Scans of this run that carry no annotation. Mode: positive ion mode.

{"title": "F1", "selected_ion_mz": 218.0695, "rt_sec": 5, "MZ": [54.9859,54.9939,56.9631,71.9529,97.9892,98.9717,99.0075,119.0871,129.0476,139.9962,157.9614,158.0056,158.9884,159.0269,159.0827,177.0532,183.1013,200.0122,200.0486,200.0870,201.1044,201.1136], "abundance": [0.047,0.034,0.040,0.043,0.034,1.000,0.063,0.025,0.039,0.163,0.028,0.629,0.063,0.108,0.023,0.042,0.035,0.055,0.118,0.026,0.035,0.062]}

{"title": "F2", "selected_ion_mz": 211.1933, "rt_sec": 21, "MZ": [88.1094,98.9798,102.1265,110.0205,112.8900,127.0543,149.0527,151.0688,165.0397,165.0830,169.0977,193.0743], "abundance": [1.000,0.027,0.022,0.020,0.047,0.066,0.024,0.050,0.031,0.024,0.093,0.056]}

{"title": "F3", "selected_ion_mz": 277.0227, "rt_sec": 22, "MZ": [112.8962,136.9398,277.0239], "abundance": [1.000,0.065,0.102]}

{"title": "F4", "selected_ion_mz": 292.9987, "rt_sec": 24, "MZ": [112.8958,136.9399,292.9973], "abundance": [1.000,0.122,0.380]}

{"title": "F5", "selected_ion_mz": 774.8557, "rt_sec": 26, "MZ": [136.9395,218.9417,234.9167,292.8839,300.9429,316.9220,332.8918,414.8896,414.9106,425.1337,480.9250,480.9999,496.8991,578.8102,578.8895,578.9254,594.8715,610.8551,676.7623,676.8098,676.8804,774.8651], "abundance": [0.098,0.138,0.181,0.078,0.240,0.521,0.166,0.076,0.178,0.188,0.174,0.094,0.508,0.142,0.355,0.148,0.682,0.079,0.077,0.104,0.298,1.000]}

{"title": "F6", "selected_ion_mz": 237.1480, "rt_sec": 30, "MZ": [84.0821,98.9777,119.0970,135.0803,136.9426,138.9378,154.9795,158.9967,159.0324,163.0764,176.8754,177.1239,179.1046,193.1019,195.0800,195.1160,195.1411,219.0443,219.0539,219.0944,219.1728,237.1496], "abundance": [0.118,0.517,0.150,0.140,0.404,0.921,0.128,0.216,0.190,0.088,0.251,0.114,0.092,0.095,0.096,0.096,0.120,0.076,0.127,0.305,0.229,1.000]}

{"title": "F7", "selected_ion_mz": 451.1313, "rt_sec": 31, "MZ": [127.0828,136.9449,229.1899,271.0511,322.2390,335.1853,352.8846,353.1100,368.8676,369.1062,369.1577,390.9538,390.9885,391.0576,391.1544,415.3012,416.2782,416.3224,433.2980,433.3254,434.2073,451.1327], "abundance": [0.010,0.012,0.008,0.013,0.025,0.013,0.017,0.010,0.020,0.031,0.014,0.014,0.043,0.011,0.021,0.117,0.025,0.039,0.020,0.015,0.018,1.000]}

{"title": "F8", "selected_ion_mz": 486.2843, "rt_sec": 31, "MZ": [55.0577,83.0869,100.1130,105.0710,121.0644,267.1202,387.1781,484.7385,486.2840], "abundance": [0.009,0.032,0.356,0.028,0.010,0.014,0.105,0.011,1.000]}

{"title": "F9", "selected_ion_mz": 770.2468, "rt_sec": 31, "MZ": [200.0365,383.1367,383.1832,383.2043,383.9688,384.0806,384.1472,384.1581,384.1927,409.1597,423.7873,425.1361,426.1425,427.1401,428.1332,453.1834,710.1089], "abundance": [0.030,0.034,0.031,0.020,0.122,0.213,0.041,0.051,0.048,0.123,0.022,1.000,0.214,0.050,0.043,0.022,0.037]}

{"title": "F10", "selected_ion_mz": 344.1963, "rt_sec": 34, "MZ": [59.0636,85.0300,88.1131,98.9854,102.1284,152.0632,174.9922,201.0539,215.0265,233.0354,251.0000,251.0471,286.1438,291.2301,295.1920,309.2064,309.2491,327.0092,327.0780,327.2106,327.2512,344.1983], "abundance": [0.361,0.118,0.096,0.354,0.044,0.065,0.264,0.134,0.111,0.043,0.295,0.049,0.311,0.074,0.071,0.041,0.054,0.689,1.000,0.097,0.065,0.662]}

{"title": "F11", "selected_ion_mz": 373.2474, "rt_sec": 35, "MZ": [59.0634,88.1133,135.0446,201.0553,286.1445,356.1172,373.2475], "abundance": [0.061,0.604,0.028,0.229,1.000,0.021,0.419]}

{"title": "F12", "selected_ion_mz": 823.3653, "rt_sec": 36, "MZ": [409.1618,437.1949,453.1667,823.3683], "abundance": [0.272,1.000,0.042,0.328]}

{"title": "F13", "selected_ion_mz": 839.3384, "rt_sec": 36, "MZ": [425.1374,453.1683,839.3427], "abundance": [0.280,1.000,0.165]}

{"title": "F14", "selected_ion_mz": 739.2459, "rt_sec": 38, "MZ": [353.0776,425.1363,453.1673,454.1696,739.2507], "abundance": [0.041,1.000,0.293,0.315,0.069]}

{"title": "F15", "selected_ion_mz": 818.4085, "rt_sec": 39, "MZ": [119.0858,135.0814,281.1371,387.1814,404.2047,415.2117,432.2379,453.1666,818.4142], "abundance": [0.100,0.027,0.060,0.228,0.117,1.000,0.553,0.036,0.370]}

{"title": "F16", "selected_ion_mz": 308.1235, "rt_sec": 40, "MZ": [84.0833,86.0984,175.0765,182.0536,207.0876,225.1324,225.1604,235.0983,235.1792,248.1806,252.1083,252.1217,263.1881,266.1484,273.1541,290.1748,290.2214,291.1435,291.1628,291.2047,291.2573,308.1256], "abundance": [0.012,0.060,0.020,0.016,0.023,0.023,0.011,0.040,0.309,0.016,0.011,0.018,0.011,0.015,0.012,0.011,0.036,0.012,0.010,0.012,0.033,1.000]}

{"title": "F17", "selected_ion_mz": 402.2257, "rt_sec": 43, "MZ": [88.0768,88.1121,119.0857,245.2244,335.2523,349.2840,385.1951,385.2435,385.2771,402.2305], "abundance": [0.064,1.000,0.034,0.023,0.026,0.054,0.065,0.034,0.023,0.671]}

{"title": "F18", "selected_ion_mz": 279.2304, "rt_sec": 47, "MZ": [54.9880,88.1143,98.9761,149.0227,158.0112,158.9957,159.0326,173.0509,196.1091,201.0449,205.0844,219.0181,219.0541,219.0912,261.2233,279.2311], "abundance": [0.022,0.055,1.000,0.401,0.022,0.590,0.576,0.048,0.022,0.453,0.044,0.089,0.197,0.159,0.027,0.144]}

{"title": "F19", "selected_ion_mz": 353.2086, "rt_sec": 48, "MZ": [59.0644,82.0290,88.1099,127.0859,147.0835,168.0410,181.1214,230.2505,240.1338,251.1679,270.1485,293.0938,293.1549,307.2673,317.2457,335.2328,335.2565,335.2937,336.1911,336.2221,336.2809,353.2079], "abundance": [0.057,0.014,0.032,0.044,0.014,0.027,0.031,0.101,0.026,0.030,0.025,0.019,0.019,0.027,0.014,0.042,0.038,0.028,0.042,0.028,0.017,1.000]}

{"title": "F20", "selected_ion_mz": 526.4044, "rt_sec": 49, "MZ": [230.2457,249.1876,267.1932,277.2132,295.2180,313.2212,319.2674,321.2579,377.2642,381.2550,406.2377,409.3485,413.3405,427.3593,431.3495,437.3438,445.3642,455.3575,463.3739,473.3619,491.3725,509.3861], "abundance": [0.224,0.255,0.128,0.076,0.061,0.063,0.105,0.064,0.059,0.133,0.087,0.113,0.109,0.116,0.148,0.127,0.075,0.063,0.082,0.455,1.000,0.624]}

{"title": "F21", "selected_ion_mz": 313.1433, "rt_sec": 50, "MZ": [59.0635,88.1180,91.0548,102.1272,106.0727,141.0790,142.0717,149.0232,170.0674,170.0765,205.0878,218.1980,226.1523,239.0707,253.1515,254.1383,271.1517,277.2175,278.2194,295.1914,296.1780,313.1463], "abundance": [0.045,0.039,0.859,0.028,0.028,0.033,0.053,1.000,0.063,0.040,0.285,0.041,0.047,0.053,0.022,0.022,0.045,0.034,0.034,0.024,0.119,0.688]}

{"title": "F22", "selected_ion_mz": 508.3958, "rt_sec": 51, "MZ": [223.1697,230.2437,249.1825,251.1918,267.1967,340.2528,347.2138,357.2822,363.2541,365.2711,377.2701,385.3480,403.3611,413.3397,419.3290,437.3389,455.3485,473.2300,473.2531,473.3635,491.3016,491.3748], "abundance": [0.192,0.122,0.165,0.082,0.089,0.096,0.076,0.068,0.108,0.078,0.176,0.089,0.077,0.174,0.074,0.299,0.620,0.088,0.079,1.000,0.080,0.964]}

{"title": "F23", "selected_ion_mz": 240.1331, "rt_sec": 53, "MZ": [58.0744,84.0803,85.0414,85.0860,98.9827,111.0288,111.0572,114.0320,127.0871,141.1110,149.0228,155.1056,156.0765,157.0952,177.0536,180.9810,183.1391,195.1238,198.0869,198.0966,198.1277,240.1351], "abundance": [0.025,0.025,0.260,0.023,0.031,0.026,0.026,0.020,0.544,0.020,0.041,0.021,0.021,0.021,0.050,0.073,0.022,0.046,0.041,0.056,0.035,1.000]}

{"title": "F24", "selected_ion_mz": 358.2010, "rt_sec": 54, "MZ": [88.1135,91.0562,98.9770,105.0691,149.0225,151.0436,165.0726,196.9331,205.0861,214.9445,215.0221,229.0369,239.1362,256.9666,281.2054,298.1626,313.1405,323.2571,341.0935,341.1800,341.2484,358.2025], "abundance": [0.055,0.048,0.023,0.025,0.069,0.023,0.039,0.026,0.026,0.027,0.026,0.045,0.025,0.249,0.033,0.036,0.097,0.046,1.000,0.056,0.082,0.306]}

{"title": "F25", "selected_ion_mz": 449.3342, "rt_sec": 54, "MZ": [59.0614,84.0879,135.1139,147.1209,201.1609,219.1332,227.1827,264.1368,291.2316,333.2746,337.0315,348.1429,351.0894,366.2253,367.2173,389.2386,389.3466,403.3568,413.2959,413.3400,431.3152,431.3481], "abundance": [0.120,0.083,0.139,0.097,0.081,0.067,0.069,0.194,0.058,0.062,0.063,0.085,0.064,0.065,0.174,0.090,0.266,0.354,0.116,0.654,0.071,1.000]}

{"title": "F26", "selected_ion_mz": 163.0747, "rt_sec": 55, "MZ": [51.0254,62.9361,77.0394,91.0508,102.0942,102.9700,103.0941,103.9601,104.9945,105.0346,107.0757,135.1148,163.0750], "abundance": [0.023,0.028,0.607,0.027,0.036,0.047,0.043,0.022,0.022,0.907,0.022,0.033,1.000]}

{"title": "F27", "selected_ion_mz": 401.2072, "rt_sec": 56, "MZ": [59.0629,88.0771,88.1131,89.1163,239.1358,240.1365,296.9602,335.1349,341.0923,356.1781,365.2815,401.2080], "abundance": [0.482,0.054,1.000,0.256,0.032,0.035,0.039,0.045,0.030,0.039,0.035,0.666]}

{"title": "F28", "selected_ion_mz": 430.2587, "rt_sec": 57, "MZ": [88.0771,88.1131,102.1296,384.3320,395.3162,430.2596], "abundance": [0.043,1.000,0.026,0.021,0.024,0.767]}

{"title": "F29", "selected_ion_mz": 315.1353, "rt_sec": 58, "MZ": [88.1141,91.0551,92.0588,93.0617,125.0949,127.0822,149.0239,150.0255,151.0276,205.0811,206.0879,207.0907,214.1536,223.0610,255.0565,256.9615,280.2368,297.1946,297.2360,298.2523,298.2802,315.1386], "abundance": [0.090,0.323,0.209,0.081,0.023,0.035,0.271,0.251,0.240,0.022,0.152,0.103,0.049,0.031,0.041,0.049,0.030,0.035,0.044,0.124,0.027,1.000]}

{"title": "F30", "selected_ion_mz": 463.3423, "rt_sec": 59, "MZ": [127.0822,221.1543,335.1250,346.0345,349.1961,365.1408,370.7449,380.2074,381.1010,381.1313,399.3421,403.1107,403.1398,409.2934,427.3123,428.3355,430.0899,445.3279,445.3528,446.1097,446.2245,463.3392], "abundance": [0.012,0.024,0.019,0.029,0.020,0.040,0.020,0.093,0.093,0.010,0.011,0.011,0.032,0.021,0.153,0.022,0.022,0.177,0.011,0.022,0.033,1.000]}

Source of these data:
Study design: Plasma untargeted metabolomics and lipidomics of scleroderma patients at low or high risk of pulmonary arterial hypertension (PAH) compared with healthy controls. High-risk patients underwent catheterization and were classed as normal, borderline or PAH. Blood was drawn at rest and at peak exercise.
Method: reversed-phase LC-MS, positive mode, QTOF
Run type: pooled QC
Title: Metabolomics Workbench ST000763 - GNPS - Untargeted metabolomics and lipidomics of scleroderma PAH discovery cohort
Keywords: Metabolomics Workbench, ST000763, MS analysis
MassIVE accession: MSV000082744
